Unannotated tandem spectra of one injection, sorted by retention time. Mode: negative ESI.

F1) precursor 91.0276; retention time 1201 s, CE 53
	{"mz": 55.9933, "int": 81}
	{"mz": 66.0490, "int": 100}
	{"mz": 66.9470, "int": 78}

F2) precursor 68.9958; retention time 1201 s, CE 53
	{"mz": 50.0627, "int": 73}
	{"mz": 51.4775, "int": 72}
	{"mz": 60.4523, "int": 80}
	{"mz": 60.7506, "int": 100}
	{"mz": 63.7377, "int": 85}

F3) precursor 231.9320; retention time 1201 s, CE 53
	{"mz": 61.9884, "int": 100}
	{"mz": 65.9725, "int": 22}
	{"mz": 91.9901, "int": 28}
	{"mz": 99.9269, "int": 31}
	{"mz": 173.9850, "int": 24}
	{"mz": 188.0480, "int": 20}

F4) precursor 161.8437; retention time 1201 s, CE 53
	{"mz": 52.0577, "int": 33}
	{"mz": 58.9833, "int": 26}
	{"mz": 143.8669, "int": 100}
	{"mz": 151.0914, "int": 39}
	{"mz": 161.8446, "int": 79}

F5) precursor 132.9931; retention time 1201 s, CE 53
	{"mz": 68.9959, "int": 97}
	{"mz": 71.0141, "int": 90}
	{"mz": 115.0050, "int": 100}

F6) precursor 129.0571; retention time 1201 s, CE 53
	{"mz": 50.4385, "int": 17}
	{"mz": 50.7782, "int": 20}
	{"mz": 59.2764, "int": 18}
	{"mz": 74.5892, "int": 19}
	{"mz": 76.5984, "int": 19}
	{"mz": 84.9436, "int": 100}
	{"mz": 91.9904, "int": 37}

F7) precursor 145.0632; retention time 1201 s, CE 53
	{"mz": 59.6290, "int": 93}
	{"mz": 63.8454, "int": 79}
	{"mz": 65.6203, "int": 81}
	{"mz": 84.7675, "int": 83}
	{"mz": 91.9916, "int": 97}
	{"mz": 92.6706, "int": 90}
	{"mz": 99.1570, "int": 85}
	{"mz": 115.8009, "int": 100}

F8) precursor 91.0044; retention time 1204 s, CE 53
	{"mz": 53.5576, "int": 82}
	{"mz": 58.0007, "int": 80}
	{"mz": 64.1314, "int": 75}
	{"mz": 68.6325, "int": 100}
	{"mz": 72.5574, "int": 88}
	{"mz": 74.9879, "int": 82}
	{"mz": 74.9928, "int": 84}
	{"mz": 88.5704, "int": 99}

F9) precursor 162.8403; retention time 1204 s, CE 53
	{"mz": 50.0510, "int": 1}
	{"mz": 61.9883, "int": 6}
	{"mz": 63.9743, "int": 1}
	{"mz": 162.8405, "int": 100}

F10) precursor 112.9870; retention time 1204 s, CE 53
	{"mz": 68.9958, "int": 100}
	{"mz": 91.9918, "int": 2}
	{"mz": 112.9868, "int": 4}

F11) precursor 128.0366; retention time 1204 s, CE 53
	{"mz": 54.7557, "int": 4}
	{"mz": 70.5409, "int": 4}
	{"mz": 72.4090, "int": 4}
	{"mz": 79.4162, "int": 4}
	{"mz": 91.9921, "int": 6}
	{"mz": 116.0714, "int": 5}
	{"mz": 128.0369, "int": 100}

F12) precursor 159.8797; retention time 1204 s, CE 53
	{"mz": 58.9892, "int": 10}
	{"mz": 61.9883, "int": 51}
	{"mz": 91.9910, "int": 16}
	{"mz": 141.8694, "int": 100}
	{"mz": 159.8795, "int": 68}

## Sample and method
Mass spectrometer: Thermo Q Exactive Orbitrap
Run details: run type: pooled QC; sample source: Quality Control; treatment group: Quality Control; chromatography: HILIC; Merck SeQuant ZIC-HILIC (150 x 2.1 mm, 5 µm); material: Duodenum
Title: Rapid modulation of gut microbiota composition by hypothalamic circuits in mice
